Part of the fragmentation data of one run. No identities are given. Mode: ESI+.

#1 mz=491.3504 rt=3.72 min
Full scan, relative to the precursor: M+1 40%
168.0109 93,
187.1052 187,
217.1405 187,
238.1416 93,
246.1806 1000,
340.9528 93,
346.7694 187,
400.9812 93,
402.8238 93,
416.8209 93

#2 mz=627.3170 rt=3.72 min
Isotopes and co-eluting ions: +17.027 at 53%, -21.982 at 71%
131.0913 333,
138.8806 333,
141.0771 333,
150.1506 333,
155.0216 667,
167.0559 333,
173.1353 667,
246.1762 667,
311.2548 1000,
367.3373 1000

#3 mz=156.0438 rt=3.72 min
56.0510 61,
56.9669 164,
82.0562 92,
83.0624 399,
91.0552 450,
110.0739 460,
117.0597 92,
118.0669 1000,
119.0754 895,
156.0434 92

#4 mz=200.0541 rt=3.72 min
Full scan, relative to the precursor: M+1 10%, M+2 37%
91.0565 110,
98.9784 249,
118.0685 512,
119.0770 598,
137.0187 36,
154.0468 1000

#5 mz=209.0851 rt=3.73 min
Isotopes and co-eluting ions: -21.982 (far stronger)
54.9871 41,
71.9527 41,
91.0552 173,
98.9784 319,
118.0685 401,
119.0754 526,
154.0450 1000,
194.1503 82

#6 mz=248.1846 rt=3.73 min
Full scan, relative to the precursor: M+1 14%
60.0802 52,
85.0297 1000,
86.0331 498,
87.0359 447,
189.1117 32

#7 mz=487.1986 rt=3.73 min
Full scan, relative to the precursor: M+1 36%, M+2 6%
112.0541 1000,
244.1035 79

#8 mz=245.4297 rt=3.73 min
57.0719 40,
60.0834 66,
85.0310 1000,
94.0416 31,
112.0525 515,
113.0530 176

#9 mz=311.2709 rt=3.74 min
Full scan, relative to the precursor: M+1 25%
55.0558 245,
57.0348 245,
67.0548 329,
69.0722 1000,
81.0712 306,
83.0905 306,
85.0284 621,
95.0884 245,
121.1021 306,
135.1187 245

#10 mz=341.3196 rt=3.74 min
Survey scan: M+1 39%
41.0394 250,
43.0578 250,
46.0689 250,
57.0741 1000,
69.0733 500,
71.0863 750,
85.1023 750,
193.9936 500,
214.9631 750,
239.9993 500

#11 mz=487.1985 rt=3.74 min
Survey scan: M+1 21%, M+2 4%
112.0540 1000,
244.1033 62

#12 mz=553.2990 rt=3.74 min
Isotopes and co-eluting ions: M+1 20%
60.0540 47,
111.1217 47,
121.1067 47,
123.1163 47,
134.0361 186,
155.0128 325,
237.2271 93,
266.0864 1000,
311.2719 307,
403.3484 93

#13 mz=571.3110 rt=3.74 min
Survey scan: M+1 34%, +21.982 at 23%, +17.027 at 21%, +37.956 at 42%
111.1143 47,
237.2314 47,
310.3081 47,
311.2719 1000,
328.2385 47,
335.0899 47

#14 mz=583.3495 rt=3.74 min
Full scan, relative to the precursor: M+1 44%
71.0910 49,
95.0843 49,
155.0163 1000,
267.2752 244,
311.2645 81,
317.0709 174,
341.3211 939,
421.2769 128,
429.3428 65,
565.3484 65

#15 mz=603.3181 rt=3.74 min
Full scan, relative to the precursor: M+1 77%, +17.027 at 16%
85.1023 231,
109.1014 231,
155.0163 675,
269.2387 347,
287.2519 347,
317.0784 347,
341.3159 1000,
342.3215 463,
343.3259 463,
361.2909 463

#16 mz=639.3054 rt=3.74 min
57.8913 33,
112.0510 132,
135.0060 33,
136.1153 33,
270.2450 66,
343.3233 66,
361.2802 66,
362.2906 99,
459.2487 66,
639.3036 1000

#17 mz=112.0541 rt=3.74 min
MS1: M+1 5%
40.0186 36,
42.0348 93,
43.0311 36,
52.0186 60,
67.0306 199,
68.0145 193,
69.0488 197,
94.0430 163,
95.0268 1000,
112.0555 229

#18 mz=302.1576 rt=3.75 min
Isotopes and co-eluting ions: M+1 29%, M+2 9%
42.0357 52,
59.0616 1000,
70.0662 49,
112.0525 427

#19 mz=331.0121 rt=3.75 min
59.0616 1000,
71.0472 154,
96.0088 154,
98.9895 769,
112.0615 308,
140.9752 154,
196.9487 308,
198.9814 308,
226.9615 308,
240.9997 308

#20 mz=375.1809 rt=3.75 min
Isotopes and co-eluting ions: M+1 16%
130.0586 157,
150.0575 157,
165.0691 157,
180.1127 236,
225.1190 236,
226.1175 236,
340.1382 315,
357.1676 393,
358.1537 315,
375.1762 1000

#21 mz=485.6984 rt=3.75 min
68.9974 333,
77.0602 333,
79.8735 333,
112.0615 333,
118.1050 333,
162.8538 333,
312.9354 1000,
375.1817 667,
384.9599 667,
426.0092 667

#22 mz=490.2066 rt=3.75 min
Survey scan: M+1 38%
112.0540 1000,
113.0560 257,
114.0609 115,
177.1076 38,
239.0402 38,
244.0967 38,
245.1122 76,
246.1165 76,
247.1119 38,
430.0186 76

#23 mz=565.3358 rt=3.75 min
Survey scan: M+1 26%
71.0886 250,
89.0587 250,
112.0585 500,
155.0163 500,
225.0200 750,
341.3237 1000,
354.9586 250,
444.9744 500,
475.0064 750,
565.3383 500

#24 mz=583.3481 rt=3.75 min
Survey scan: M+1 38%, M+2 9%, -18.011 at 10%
95.0898 68,
98.9881 68,
155.0145 865,
267.2752 239,
317.0809 174,
341.3185 1000,
411.3242 68,
421.2798 210,
429.3282 113,
565.3550 68

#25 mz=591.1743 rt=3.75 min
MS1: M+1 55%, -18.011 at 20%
52.0155 41,
112.0510 1000,
155.0145 271,
244.1055 122,
267.2661 82,
317.0809 82,
341.3134 519,
421.2856 122,
429.3399 82,
565.3250 122

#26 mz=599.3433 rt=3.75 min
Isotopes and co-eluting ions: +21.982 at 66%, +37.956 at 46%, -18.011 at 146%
95.0884 42,
98.9839 42,
112.0540 42,
155.0198 111,
265.2595 83,
317.0684 42,
335.0873 42,
339.2990 1000,
340.3093 62,
427.3155 62

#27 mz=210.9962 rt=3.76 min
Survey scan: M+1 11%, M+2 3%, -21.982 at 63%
56.9680 1000,
100.9935 650,
110.9796 60,
128.9919 218

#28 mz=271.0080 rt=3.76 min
56.9669 364,
98.9756 104,
100.9935 559,
128.9871 1000,
134.0622 365,
150.0593 104,
152.0751 891,
176.0992 216,
198.9815 104,
219.0894 104

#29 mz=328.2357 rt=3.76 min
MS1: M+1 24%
59.0617 112,
70.0662 435,
72.0827 210,
86.0996 150,
116.0750 187,
154.9359 187,
169.1403 187,
185.1686 150,
198.9657 338,
214.9632 1000

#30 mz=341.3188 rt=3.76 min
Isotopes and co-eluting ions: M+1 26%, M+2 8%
55.0548 667,
57.0720 667,
71.0887 1000,
73.0740 667,
85.1023 667,
95.0871 667,
109.1044 667,
196.9468 667,
198.9676 1000,
214.9632 1000

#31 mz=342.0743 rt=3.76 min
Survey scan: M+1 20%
98.9770 238,
99.0972 143,
112.0496 238,
150.0007 620,
182.9873 143,
210.0220 1000,
210.9926 190,
222.0302 143,
228.9944 327,
240.9998 370

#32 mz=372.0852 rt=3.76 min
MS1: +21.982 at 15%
70.0674 342,
98.9826 342,
112.0496 512,
130.0603 342,
150.0025 854,
168.0145 1000,
198.9875 854,
222.0239 512,
226.9595 342,
240.9955 512

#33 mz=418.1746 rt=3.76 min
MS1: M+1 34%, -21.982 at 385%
170.0444 157,
226.9595 210,
244.9781 157,
256.9777 157,
271.1145 262,
299.1123 157,
317.0010 890,
317.1236 1000,
356.1725 157,
418.1791 544

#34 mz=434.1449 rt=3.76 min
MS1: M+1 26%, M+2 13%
89.0613 200,
90.9640 200,
246.0219 400,
257.0701 400,
261.0625 400,
316.1158 400,
317.0035 400,
342.0981 400,
360.0953 1000,
418.1791 400

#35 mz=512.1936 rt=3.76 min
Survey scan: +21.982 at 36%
112.0556 1000,
119.0233 43,
137.0483 86,
244.1056 216,
266.0774 43,
267.0893 43,
268.0939 86,
269.0935 86,
281.9650 43,
327.2947 130

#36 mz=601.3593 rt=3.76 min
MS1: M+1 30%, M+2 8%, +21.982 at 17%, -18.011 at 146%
112.0556 36,
155.0128 101,
267.2800 36,
317.0811 36,
335.0798 60,
341.3187 1000,
342.3217 87,
421.2858 64,
422.2960 36,
565.3219 60

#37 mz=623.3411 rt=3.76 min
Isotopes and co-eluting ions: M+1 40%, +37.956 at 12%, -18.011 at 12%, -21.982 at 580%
43.0652 65,
155.0128 130,
341.3161 852,
363.2973 130,
421.2915 130,
443.2805 130,
461.2811 130,
566.3415 130,
605.3213 130,
623.3434 1000

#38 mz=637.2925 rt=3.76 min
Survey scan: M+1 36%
48.0480 56,
192.9615 56,
266.0865 113,
294.1022 56,
322.1563 113,
367.9624 113,
435.2307 113,
457.2183 492,
623.3540 169,
637.2837 1000

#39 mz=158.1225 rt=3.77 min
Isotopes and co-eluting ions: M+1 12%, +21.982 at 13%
58.0690 689,
69.0734 255,
70.0662 339,
71.0756 255,
72.0803 255,
85.0919 424,
86.0983 424,
98.1009 339,
102.0569 771,
158.1236 1000

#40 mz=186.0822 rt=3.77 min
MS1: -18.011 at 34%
58.0679 134,
84.0013 268,
84.9973 1000,
86.0905 134,
98.0995 134,
102.0584 268,
102.9733 268,
108.0193 134,
113.0067 268,
158.1236 401

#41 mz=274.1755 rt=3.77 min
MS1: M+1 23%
43.0560 268,
47.0489 134,
70.0650 268,
71.0508 401,
72.0827 268,
85.0284 1000,
98.9770 401,
106.0941 268,
110.9781 268,
256.2775 268

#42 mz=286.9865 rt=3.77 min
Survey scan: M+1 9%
71.0496 41,
97.0680 83,
98.9784 124,
154.9359 1000,
172.9504 207,
196.9488 430,
198.9676 558,
214.9632 725,
226.9595 166,
274.2893 83

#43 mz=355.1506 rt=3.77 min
112.0570 1000,
200.9788 48,
210.9824 48,
214.9611 48

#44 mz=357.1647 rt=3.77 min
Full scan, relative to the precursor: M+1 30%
73.0320 43,
89.1091 86,
98.9798 86,
112.0526 1000,
114.0654 214,
168.9740 86,
186.9802 86,
256.9844 86,
267.1077 86,
278.9524 86

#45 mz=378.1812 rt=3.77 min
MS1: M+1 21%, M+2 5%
112.0541 183,
120.0866 1000,
130.0555 183,
135.0909 183,
150.0007 183,
153.0993 183,
179.1108 730,
223.1456 365,
229.1093 365,
296.2028 365

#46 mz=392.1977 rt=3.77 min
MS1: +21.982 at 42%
70.0697 161,
89.0600 161,
91.0391 161,
116.0750 808,
120.0882 323,
136.0810 1000,
149.0333 323,
150.0300 161,
184.9487 323,
279.0041 323

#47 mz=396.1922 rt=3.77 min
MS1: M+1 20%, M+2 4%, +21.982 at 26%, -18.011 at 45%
102.0598 41,
112.0541 41,
120.0820 1000,
130.0587 41,
249.1398 55

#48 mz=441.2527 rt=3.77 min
84.0309 75,
120.0835 1000,
173.1353 75,
181.8598 75,
209.1614 75,
230.9402 75,
249.1331 150,
259.1292 75,
267.1605 75,
277.1293 75

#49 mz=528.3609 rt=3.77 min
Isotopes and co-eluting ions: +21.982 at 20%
63.0160 250,
183.1584 250,
187.1109 500,
196.1056 250,
211.1559 1000,
240.1257 250,
309.1211 500,
310.2241 500,
318.2107 750,
397.2610 500

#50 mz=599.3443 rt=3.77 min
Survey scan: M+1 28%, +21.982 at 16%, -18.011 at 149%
109.1044 34,
155.0146 152,
247.2446 34,
265.2733 34,
317.0710 68,
335.0901 51,
339.3043 1000,
340.3017 34,
419.2690 51,
563.3221 85

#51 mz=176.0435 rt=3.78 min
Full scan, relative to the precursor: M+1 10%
56.0509 181,
57.9865 91,
58.9958 491,
72.0457 181,
84.0464 558,
86.0083 1000,
86.9938 362,
105.0040 181,
112.0287 597,
132.0148 181

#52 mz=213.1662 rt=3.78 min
40.9620 500,
56.9658 1000,
58.9958 1000,
60.0529 500,
68.0099 500,
70.0203 500,
72.9443 1000,
81.0434 500,
82.0154 500,
86.0109 1000

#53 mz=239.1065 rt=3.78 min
79.0580 36,
98.9783 1000

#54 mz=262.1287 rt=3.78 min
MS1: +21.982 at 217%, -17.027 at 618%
46.0651 500,
98.0730 750,
98.9797 500,
100.9779 500,
119.0539 500,
123.0492 500,
142.0334 1000,
144.0841 500,
146.0595 750,
159.1023 500

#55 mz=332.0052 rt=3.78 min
72.0815 437,
89.1117 262,
98.9895 175,
112.0540 1000,
184.9448 175,
200.0474 175,
202.9600 175,
211.9550 262,
220.9633 175,
243.0636 175

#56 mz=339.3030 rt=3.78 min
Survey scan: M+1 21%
67.0548 60,
74.9334 60,
81.9988 60,
98.9811 217,
172.0127 60,
194.9402 60,
214.9651 91,
238.0070 91,
256.9753 1000,
274.9879 91

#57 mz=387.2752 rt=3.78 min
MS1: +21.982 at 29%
59.0627 500,
60.0573 500,
72.0839 500,
98.9797 500,
118.9619 500,
136.0645 500,
137.0614 500,
139.0943 500,
143.1258 500,
278.9499 1000

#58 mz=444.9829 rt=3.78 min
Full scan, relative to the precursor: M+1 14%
60.0594 79,
73.0512 159,
82.0676 79,
147.0650 79,
172.0588 79,
286.9899 159,
294.9993 159,
312.9329 1000,
330.9608 238,
384.9681 318

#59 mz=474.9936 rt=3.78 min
136.0727 189,
154.0153 189,
155.0127 189,
157.9786 189,
270.9247 378,
342.9510 1000,
354.9427 567,
384.9626 757,
414.9663 757,
432.9875 567

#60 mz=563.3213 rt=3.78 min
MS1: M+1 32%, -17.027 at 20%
88.1235 500,
136.0678 500,
155.0075 500,
265.2572 500,
268.1076 500,
270.8738 500,
285.2546 1000,
286.2571 500,
384.9406 1000,
476.3090 1000

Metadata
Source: Homo sapiens
Instrument: ABI Sciex 6600 TripleTOF
Study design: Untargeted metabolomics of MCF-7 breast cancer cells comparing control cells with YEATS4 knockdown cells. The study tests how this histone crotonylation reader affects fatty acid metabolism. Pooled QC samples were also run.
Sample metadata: strain: MCF-7; material: breast cancer cells; genotype: YEATS8 knockdown; chromatography: Reversed phase; ACQUITY UPLC BEH Amide (100 x 2.1mm,1.7um); sample source: MCF-7 cell
Data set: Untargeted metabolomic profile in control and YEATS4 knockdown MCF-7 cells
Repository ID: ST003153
